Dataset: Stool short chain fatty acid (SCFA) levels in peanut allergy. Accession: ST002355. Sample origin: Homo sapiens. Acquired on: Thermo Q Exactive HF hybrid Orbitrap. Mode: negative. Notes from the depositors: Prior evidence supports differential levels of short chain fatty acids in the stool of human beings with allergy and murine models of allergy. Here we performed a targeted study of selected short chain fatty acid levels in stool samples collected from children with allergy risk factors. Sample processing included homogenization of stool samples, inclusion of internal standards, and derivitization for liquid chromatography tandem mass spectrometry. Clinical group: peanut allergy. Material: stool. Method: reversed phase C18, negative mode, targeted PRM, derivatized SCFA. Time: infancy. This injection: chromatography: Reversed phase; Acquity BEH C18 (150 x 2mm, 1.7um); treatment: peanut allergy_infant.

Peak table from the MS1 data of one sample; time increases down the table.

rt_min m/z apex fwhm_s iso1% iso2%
10.66 199.0971 6.0e3 6 - -
10.67 325.0790 9.5e3 8 - -
10.67 329.2336 6.4e3 5 - -
10.67 243.1238 5.8e3 13 - -
10.68 347.1000 2.0e4 2 - -
10.68 339.1816 1.4e4 4 - -
10.68 171.8312 9.8e3 6 - -
10.68 465.0662 5.8e3 2 - -
10.69 320.0810 1.0e4 3 - -
10.69 409.1328 8.2e3 4 - -
10.69 166.0502 2.6e4 4 - -
10.69 262.1199 1.3e4 3 - -
10.69 235.9903 9.1e3 8 - -
10.69 443.1031 6.4e3 2 - -
10.69 285.2073 6.2e3 7 - -
10.69 249.9049 5.6e3 29 - -
10.69 379.1201 5.4e3 4 - -
10.69 282.9537 5.2e3 3 - -
10.70 265.1811 1.8e4 3 - -
10.70 449.1198 1.8e4 3 - -
10.70 371.1030 8.6e3 2 - -
10.70 225.1494 8.1e3 10 - -
10.70 283.1553 7.8e3 6 - -
10.70 187.1334 5.9e3 4 - -
10.70 311.8338 5.6e3 13 - -
10.70 183.0268 5.5e3 3 - -
10.70 377.1585 1.7e4 3 - -
10.70 203.0559 5.9e3 6 - -
10.70 255.0333 5.6e3 2 - -
10.70 288.9535 5.5e3 5 - -
10.71 154.9896 6.1e3 12 - -
10.71 325.2894 1.3e4 5 - -
10.72 171.8313 8.6e3 4 - -
10.72 213.1493 7.1e3 6 - -
10.73 174.9140 1.2e4 8 - -
10.73 297.0619 6.8e3 7 - -
10.73 271.1917 5.4e3 2 - -
10.73 235.8612 8.5e3 8 - -
10.73 434.1317 5.5e3 7 - -
10.74 218.0568 8.4e3 2 - -
10.75 255.1512 2.4e4 3 - -
10.75 284.9249 5.8e3 15 - -
10.75 187.1333 5.1e3 2 - -
10.75 454.1486 1.1e4 3 - -
10.75 477.1546 6.4e3 19 - -
10.75 294.8854 6.1e3 5 - -
10.75 343.1753 1.3e4 18 - -
10.75 357.1558 1.0e4 4 - -
10.75 257.1032 6.9e3 10 - -
10.75 294.1351 6.3e3 2 - -
10.75 172.8295 6.0e3 3 - -
10.75 385.1695 5.9e3 11 - -
10.75 337.1848 5.7e3 17 - -
10.75 190.0140 5.5e3 1 - -
10.76 397.0904 2.3e4 3 20 -
10.76 335.1479 7.1e3 2 - -
10.76 265.0308 5.6e3 14 - -
10.76 323.9007 5.2e3 19 - -
10.77 443.1436 8.3e3 2 - -
10.77 321.2074 1.0e4 4 - -
10.77 297.2441 7.3e3 7 - -
10.77 410.1704 5.7e3 13 - -
10.78 171.8308 8.2e3 6 - -
10.78 215.1649 7.8e3 6 - -
10.78 444.8914 6.2e3 3 - -
10.78 296.1253 6.1e3 3 - -
10.78 207.0507 5.1e3 8 - -
10.78 349.0082 8.4e3 3 - -
10.78 185.1177 7.7e3 12 - -
10.78 287.2229 6.6e3 4 - -
10.78 251.1170 6.4e3 2 - -
10.79 347.0106 9.9e3 3 - -
10.79 218.9341 6.1e3 11 - -
10.79 397.8262 5.7e3 3 - -
10.79 345.2073 5.5e3 2 - -
10.80 325.0793 1.6e4 8 - -
10.80 315.1813 8.7e3 3 - -
10.80 156.8945 6.7e3 6 - -
10.80 382.1309 6.1e3 6 - -
10.80 369.9058 6.0e3 15 - -
10.80 288.9007 5.2e3 2 - -
10.81 305.9179 6.3e3 12 - -
10.81 488.8292 5.4e3 2 - -
10.82 162.8926 6.0e3 10 - -
10.82 215.0922 5.3e3 7 - -
10.82 292.9872 6.4e3 33 - -
10.82 323.1506 1.7e4 3 - -
10.82 358.1416 7.5e3 18 - -
10.82 274.8859 6.7e3 7 - -
10.82 171.0268 5.7e3 10 - -
10.83 425.1622 7.6e3 5 - -
10.83 254.9057 6.5e3 8 - -
10.83 345.9021 5.9e3 5 - -
10.83 359.1708 5.8e3 3 - -
10.83 252.8833 5.1e3 1 - -
10.84 300.0483 6.4e3 3 - -
10.84 230.9088 5.8e3 12 - -
10.84 248.0801 6.0e3 8 - -
10.84 244.9854 5.5e3 11 - -
10.85 312.8365 5.5e3 10 - -
10.85 369.1207 1.9e4 3 - -
10.85 386.1111 1.4e4 3 - -
10.85 387.1148 7.5e3 16 - -
10.85 430.9286 5.3e3 6 - -
10.85 236.8873 5.2e3 1 - -
10.86 323.1155 1.3e4 3 - -
10.86 359.0920 9.1e3 3 - -
10.86 459.8848 5.1e3 2 - -
10.86 246.1639 6.3e3 12 - -
10.86 387.8761 5.4e3 4 - -
10.87 343.0799 1.5e4 2 - -
10.87 449.1505 1.5e4 3 - -
10.87 329.1605 1.1e4 5 - -
10.87 267.1063 5.5e3 11 - -
10.87 257.1032 5.2e3 7 - -
10.87 235.8619 8.9e3 4 - -
10.87 200.9191 5.8e3 29 - -
10.87 458.8622 5.5e3 15 - -
10.88 325.0806 2.1e4 4 19 -
10.88 174.9145 1.1e4 4 - -
10.88 204.9563 6.2e3 16 - -
10.88 180.9297 6.0e3 5 - -
10.88 282.9366 5.4e3 5 - -
10.89 187.1334 2.8e4 4 - -
10.89 274.0418 1.3e4 2 - -
10.89 255.1214 6.5e3 2 - -
10.89 156.8946 6.3e3 6 - -
10.89 311.8338 5.8e3 3 - -
10.89 257.1760 5.4e3 5 - -
10.89 367.9069 5.1e3 6 - -
10.89 325.2904 2.2e4 3 - -
10.89 297.2452 6.5e3 3 - -
10.89 336.8563 6.0e3 15 - -
10.90 351.1242 1.2e4 3 - -
10.90 171.8313 8.8e3 7 - -
10.90 453.1278 5.4e3 8 - -
10.90 229.1808 5.2e3 2 - -
10.90 356.2295 1.9e4 2 - -
10.90 162.8926 5.2e3 7 - -
10.91 341.1296 9.6e3 3 - -
10.91 305.1186 7.5e3 3 - -
10.91 324.1396 1.5e4 3 - -
10.91 278.1340 1.5e4 3 - -
10.91 351.0887 5.7e3 2 - -
10.92 287.2230 6.7e3 6 - -
10.93 325.0797 2.5e4 6 - -
10.93 288.9536 5.5e3 10 - -
10.94 275.9062 6.3e3 19 - -
10.94 339.9089 6.2e3 21 - -
10.94 161.9128 5.2e3 8 - -
10.94 255.0333 5.9e3 3 - -
10.94 413.1587 3.0e4 3 20 -
10.94 275.1152 7.1e3 3 - -
10.94 481.0426 7.0e3 2 - -
10.94 321.1209 6.1e3 3 - -
10.95 343.1398 6.5e3 3 - -
10.95 481.1463 8.3e3 3 - -
10.96 333.1299 8.5e3 3 - -
10.96 199.0971 6.2e3 2 - -
10.97 294.0736 1.0e4 3 - -
10.97 459.8848 5.4e3 3 - -
10.97 190.0140 6.3e3 2 - -
10.98 448.1383 2.0e4 3 - -
10.98 381.1533 5.9e3 1 - -
